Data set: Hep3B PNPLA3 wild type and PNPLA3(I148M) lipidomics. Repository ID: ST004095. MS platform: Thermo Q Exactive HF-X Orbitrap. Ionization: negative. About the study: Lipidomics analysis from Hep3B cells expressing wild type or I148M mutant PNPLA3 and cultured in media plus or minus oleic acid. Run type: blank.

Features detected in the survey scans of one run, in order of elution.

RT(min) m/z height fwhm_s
16.41 285.207 2.2e4 9
16.41 204.041 2.0e4 24
16.41 691.556 1.9e4 15
16.41 584.533 1.7e4 20
16.43 598.516 2.4e4 5
16.43 699.617 2.2e4 9
16.43 497.440 1.8e4 10
16.44 973.811 3.2e4 4
16.44 760.585 2.4e4 26
16.44 508.876 2.2e4 14
16.44 371.901 2.0e4 9
16.44 754.581 1.9e4 6
16.44 365.884 1.9e4 22
16.44 676.882 1.9e4 12
16.47 541.484 2.8e4 19
16.49 356.924 2.2e4 16
16.49 549.525 1.8e4 9
16.49 242.949 1.3e4 5
16.50 761.605 2.4e4 27
16.50 295.952 1.8e4 23
16.50 229.915 1.1e4 5
16.52 599.529 2.9e4 19
16.52 468.897 2.5e4 27
16.52 229.144 2.2e4 36
16.52 675.441 2.1e4 17
16.52 374.906 1.7e4 10
16.52 493.463 1.5e4 7
16.53 757.647 2.8e4 54
16.53 1075.884 2.7e4 14
16.53 604.871 2.3e4 14
16.53 243.124 1.9e4 6
16.55 233.154 2.3e4 18
16.55 248.889 2.2e4 37
16.55 627.560 2.0e4 10
16.55 229.090 1.5e4 7
16.56 221.154 2.3e4 29
16.56 540.906 2.1e4 21
16.58 231.925 2.2e4 4
16.58 761.639 2.0e4 10
16.58 774.641 1.6e4 7
